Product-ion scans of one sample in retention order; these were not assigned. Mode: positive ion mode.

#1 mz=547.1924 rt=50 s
233.0800;11
234.0860;3
337.1026;100
338.0993;17
365.1392;5

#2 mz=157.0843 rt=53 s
125.0068;8
136.5527;14
150.9944;12
157.0821;100

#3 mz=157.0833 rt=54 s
139.0733;12
148.0299;10
157.0856;100

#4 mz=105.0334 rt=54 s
105.0123;25
105.0364;100

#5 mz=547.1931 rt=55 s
233.0778;19
337.1055;100
338.0583;5
338.1086;14
339.1056;4
379.1219;3
527.4747;3

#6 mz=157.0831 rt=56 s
95.0882;58
111.0112;77
145.0241;100
148.0298;38

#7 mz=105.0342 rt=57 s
95.0484;28
105.0366;100

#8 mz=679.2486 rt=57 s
337.0441;8
337.1066;54
338.0855;4
338.1135;7
339.1186;4
365.0288;6
365.1351;100
366.1387;17

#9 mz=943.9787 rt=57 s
157.1042;3
233.0922;11
295.0991;6
338.0936;6
429.6873;4
485.0884;10
598.9036;6
703.0103;4
879.1097;4
943.9823;100

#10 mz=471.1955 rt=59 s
149.0546;16
203.0465;11
233.0497;9
233.0783;27
234.0488;9
261.0706;20
261.1103;62
262.1169;28
263.0857;7
264.1316;12
294.9848;14
295.8088;12
333.1337;17
334.1629;18
336.9848;14
337.0370;15
337.0962;100
337.1940;15
338.0120;10
338.1020;46
339.1274;15
339.2260;16
354.2013;12
373.0508;13
413.2508;11
432.9570;11
448.2998;5
451.3529;9

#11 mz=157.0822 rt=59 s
88.9685;12
106.9883;10
124.9971;8
157.0844;100

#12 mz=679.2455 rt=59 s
337.1022;52
338.1014;16
339.1222;3
365.0430;5
365.1364;100
366.0718;4
366.1381;17
367.1476;5

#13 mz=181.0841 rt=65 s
105.0356;33
139.9634;22
159.9710;22
181.0833;100

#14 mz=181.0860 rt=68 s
96.9736;19
110.0937;16
141.9474;32
149.0891;9
151.0390;6
159.9725;39
177.9799;22
181.0833;100

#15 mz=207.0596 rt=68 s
105.0199;34
152.0025;10
160.9751;21
160.9906;35
203.0744;21
207.0602;100

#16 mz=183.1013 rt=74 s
88.9256;8
99.0441;9
111.0690;10
125.0641;14
130.9556;12
159.9701;8
170.0487;8
179.9813;14
183.1031;100

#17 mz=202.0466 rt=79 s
97.0995;31
97.9972;32
117.0027;32
175.0499;17
185.0523;28
199.0708;14
202.0464;100

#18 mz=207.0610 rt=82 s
105.0355;100
107.0848;31
167.0332;24
170.9424;34
189.0648;23

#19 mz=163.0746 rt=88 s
105.0162;10
105.0347;47
117.0685;12
163.0721;100

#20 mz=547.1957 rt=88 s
233.0829;12
337.0136;3
337.1074;100
338.1085;15
339.1167;3

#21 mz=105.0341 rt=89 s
105.0261;100

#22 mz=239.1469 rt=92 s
85.1055;10
89.0416;4
133.0525;10
133.0816;29
163.0747;70
177.1151;20
210.0524;14
220.1207;9
221.1386;12
239.1492;100

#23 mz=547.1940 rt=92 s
233.0776;16
234.0822;4
337.0193;4
337.1053;100
338.1076;11

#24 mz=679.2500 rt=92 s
337.0576;8
337.1079;46
338.1027;6
365.0593;4
365.1355;100
366.1369;14

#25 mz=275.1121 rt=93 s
163.1434;14
199.1237;15
217.1008;17
241.0773;13
251.0893;15
259.0838;9
259.1167;19
275.1093;100

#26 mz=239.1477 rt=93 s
89.0661;9
105.0372;18
109.0640;12
133.0777;7
133.0866;8
163.0740;46
164.0790;7
190.9806;10
195.1107;9
215.0253;8
219.0477;6
221.0518;11
222.1401;6
239.1511;100

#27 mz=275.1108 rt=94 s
142.1556;4
142.1761;3
149.0464;10
163.0780;5
193.8239;13
259.0450;8
259.1262;15
273.0809;8
275.1091;100

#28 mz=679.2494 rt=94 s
337.1076;44
338.0865;11
339.1162;4
365.1359;100
366.0802;4
366.1389;24
367.1454;6

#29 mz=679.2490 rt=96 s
337.1085;60
338.1099;7
365.0406;3
365.1366;100
366.1374;29
367.1277;5

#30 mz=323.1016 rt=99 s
93.0729;28
95.0122;16
106.0392;28
122.9076;5
126.1040;17
173.0147;23
208.0608;23
251.0771;19
265.2399;31
277.0556;27
277.0941;100
278.0954;9
281.9749;8
283.2701;23
295.0791;20
304.1730;20
321.1754;44
321.2380;17

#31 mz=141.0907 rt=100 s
99.0831;13
113.0432;33
141.0930;100

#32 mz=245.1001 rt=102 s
114.9979;14
157.0589;12
161.9732;17
218.0620;17
235.0939;9
245.0986;100

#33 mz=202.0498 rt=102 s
89.0633;97
101.0645;100
106.9646;79
165.0907;72
185.0972;76
185.1139;91
194.9850;67

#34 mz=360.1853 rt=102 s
105.0347;14
151.0441;7
163.0067;7
163.0727;100
164.0538;7
164.0745;8
181.0892;7
199.0655;6
203.0725;4
219.0907;7
223.0928;5
260.9364;10
267.2654;5
273.0779;4
287.0306;5
301.0591;5
344.1090;5

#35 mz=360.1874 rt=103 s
80.9398;9
91.0520;9
122.0963;12
163.0357;7
163.0798;100
164.0750;15
233.0525;12
233.0764;5
255.0143;10
279.1599;10
312.0046;8
313.0800;12
320.2620;8
334.9998;4
335.2208;6
339.0151;10
341.1288;7
343.1548;8
357.0477;6

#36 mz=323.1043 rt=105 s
163.0197;8
170.8099;14
181.1826;11
189.0230;12
193.1960;5
207.0493;16
215.0557;15
221.0848;11
233.0061;13
233.0386;15
233.0716;12
234.0694;17
247.2028;9
251.0732;15
252.8920;7
263.8854;16
275.0333;11
275.7506;7
277.0940;100
283.2597;12
284.9683;9
295.0972;23
306.1039;12
323.1025;46

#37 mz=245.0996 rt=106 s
95.0461;8
107.1161;5
148.1271;8
155.0612;7
156.0737;11
174.0316;8
198.0849;10
199.0388;10
203.0394;8
217.0623;11
227.0697;9
245.1011;100

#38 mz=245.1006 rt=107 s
96.8745;5
101.0168;10
125.0207;10
163.0690;8
199.0607;13
200.1174;4
245.0997;100

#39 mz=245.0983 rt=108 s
119.0725;100
197.0129;60
235.0873;60

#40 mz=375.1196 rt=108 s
149.0595;100
174.8472;15
230.0539;40
275.1577;36
295.1408;37
313.1201;44
315.1151;33
317.1453;40
323.1447;42

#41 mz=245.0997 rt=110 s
194.0368;9
209.1040;8
213.0534;12
217.0704;6
227.1185;7
245.0985;100

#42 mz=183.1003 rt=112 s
95.0754;8
125.0596;8
127.0888;7
133.0270;6
137.0990;6
141.0924;4
141.9585;11
143.1164;2
149.1428;9
159.9677;14
165.0607;6
165.0924;16
183.0980;100

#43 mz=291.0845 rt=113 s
105.0355;17
106.0903;25
123.0259;25
123.0456;100
139.0327;50
140.0375;51
156.9928;15
165.0622;93
177.0544;14
179.0080;21
179.0630;31
207.0220;16
207.0421;18
217.0803;19
220.0690;16
229.0328;7
247.0899;19
249.0632;18
258.8465;6
258.9904;12
259.0745;22
259.0983;15
273.0898;34

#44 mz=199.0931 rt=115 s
85.0292;21
181.0777;6
183.1014;15
183.9519;4
199.0953;100

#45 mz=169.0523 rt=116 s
83.0491;8
111.0415;7
112.9148;2
117.0704;5
125.0594;6
126.0149;7
126.0333;6
129.0497;6
141.0522;11
169.0494;100

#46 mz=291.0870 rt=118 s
107.0516;5
119.0782;6
123.0519;22
138.1013;9
138.9988;6
139.0395;54
147.0466;4
148.0500;7
151.0403;11
161.0721;7
165.0105;7
165.0528;37
166.0582;6
169.0913;10
189.0422;6
207.0086;5
207.0601;11
209.0473;10
220.0185;8
227.0786;6
249.0859;9
249.1303;6
257.0835;7
263.0872;7
273.0979;8
274.0693;7
289.1349;10
291.0912;100

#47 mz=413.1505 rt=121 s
83.0516;2
114.0858;8
139.0403;7
217.0156;6
220.1505;11
221.1206;6
227.0785;8
259.0526;5
264.9287;14
269.1111;9
283.0245;14
288.1797;13
306.0144;9
308.2250;11
324.8569;8
332.9546;5
349.1345;12
349.1889;30
350.1126;9
350.1619;12
350.1942;8
396.0835;8
399.1414;10
411.1208;8
413.1552;100

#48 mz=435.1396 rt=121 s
107.0868;9
151.0361;12
153.0887;12
167.0704;12
180.9606;15
207.0311;6
214.9736;24
224.0716;5
224.1021;14
225.1578;8
231.0068;11
233.0794;61
234.0768;17
234.1222;13
237.1186;8
243.0621;15
251.0036;13
284.1483;10
285.0718;5
348.1670;9
350.1943;8
357.1466;16
371.1417;9
407.0954;9
412.4942;5
433.1357;11
433.1916;9
435.1365;100

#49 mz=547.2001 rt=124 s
233.0355;3
233.0834;13
234.0770;4
337.1053;100
338.1068;26
339.1201;5
385.0934;4
531.1465;3

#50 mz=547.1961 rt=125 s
137.0562;5
233.0770;15
235.0908;3
337.1055;100
338.1062;25
340.1079;5
545.1631;3

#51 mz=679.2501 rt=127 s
337.0305;3
337.1038;52
338.1091;8
365.1356;100
366.1383;24
367.1317;4
367.1499;4

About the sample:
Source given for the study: environmental samples
Mass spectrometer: maXis
Sample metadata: setting: temperate forest facility; material: soil swab near human cadaver; method: reverse phase C18, positive ESI, maXis II; treatment: cadaver decomposition
Title: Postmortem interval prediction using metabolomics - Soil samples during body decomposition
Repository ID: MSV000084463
